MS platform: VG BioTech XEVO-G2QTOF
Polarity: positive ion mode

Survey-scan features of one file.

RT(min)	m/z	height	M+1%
0.82	946.571	3.9e2	-
0.82	965.535	8.8e2	80
0.82	1468.317	8.4e2	-
0.82	545.728	8.1e2	-
0.82	1049.485	7.0e2	98
0.82	1173.425	4.3e2	-
0.82	630.694	4.1e2	-
0.82	1257.419	3.8e2	-
0.82	1032.521	3.7e2	-
0.82	696.684	3.3e2	-
0.82	1252.411	3.2e2	-
0.82	1114.480	3.1e2	-
0.82	1131.458	7.9e2	-
0.82	528.749	6.9e2	-
0.82	358.837	5.5e2	-
0.82	1081.494	5.5e2	72
0.82	714.655	4.9e2	-
0.82	1041.512	4.1e2	-
0.82	1166.459	4.0e2	102
0.82	955.555	3.9e2	-
0.82	1165.451	3.4e2	-
0.82	1207.433	3.4e2	-
0.82	528.756	8.8e2	-
0.82	1090.465	7.6e2	79
0.82	293.849	7.1e2	-
0.82	190.912	7.0e2	-
0.82	1217.418	6.8e2	-
0.82	1342.364	5.8e2	80
0.82	1218.439	5.6e2	-
0.82	610.724	5.6e2	-
0.82	914.572	4.2e2	-
0.82	862.606	4.2e2	-
0.82	998.543	3.7e2	-
0.82	999.531	3.4e2	-
0.82	955.570	3.3e2	-
0.82	795.624	3.1e2	-
0.82	1006.504	8.0e2	94
0.82	1214.445	6.9e2	-
0.82	1214.399	6.7e2	-
0.82	879.592	5.5e2	-
0.82	1299.389	5.4e2	-
0.82	778.644	4.3e2	-
0.82	1426.337	3.9e2	-
0.82	1004.492	3.8e2	-
0.82	1172.451	3.4e2	-
0.82	1048.986	3.2e2	-
0.82	1427.322	3.2e2	-
0.83	1132.486	8.5e2	-
0.83	444.791	6.3e2	-
0.83	966.520	5.0e2	-
0.83	1040.522	4.4e2	-
0.83	1048.008	4.3e2	-
0.83	920.552	4.3e2	-
0.83	1131.435	3.9e2	-
0.83	1030.521	3.1e2	-
0.83	1258.407	8.0e2	-
0.83	1091.489	7.3e2	-
0.83	1173.445	7.3e2	106
0.83	1218.420	7.0e2	-
0.83	922.550	6.8e2	-
0.83	1382.361	4.9e2	112
0.83	798.615	4.9e2	-
0.83	461.766	4.5e2	-
0.83	879.561	4.2e2	-
0.83	1004.533	4.0e2	-
0.83	921.559	8.1e2	93
0.83	1133.469	7.4e2	-
0.83	1130.482	6.9e2	98
0.83	630.686	5.4e2	-
0.83	1218.396	4.9e2	-
0.83	1470.307	4.2e2	-
0.83	1342.410	3.5e2	-
0.83	349.881	7.3e2	-
0.83	1088.488	4.3e2	-
0.83	964.567	8.4e2	-
0.83	210.885	7.6e2	-
0.83	442.791	6.6e2	-
0.83	517.824	3.4e2	-
0.84	603.782	4.0e2	-
0.84	963.546	3.8e2	-
0.84	173.124	3.5e2	-
0.84	517.811	6.4e2	-
0.84	212.843	4.5e2	-
0.84	878.547	3.8e2	-
0.84	603.766	3.2e2	-
0.84	601.760	7.5e2	-
0.84	536.699	6.2e2	-
0.84	954.507	5.5e2	-
0.84	700.628	4.3e2	-
0.84	585.771	4.2e2	-
0.84	583.764	4.1e2	-
0.84	583.749	5.4e2	-
0.84	380.771	3.6e2	-
0.84	616.670	5.9e2	-
0.84	499.795	4.2e2	-
0.84	501.814	3.8e2	-
0.84	784.595	3.4e2	-
0.84	215.050	3.4e2	-
0.84	591.747	3.0e2	-
0.84	151.953	4.3e2	-
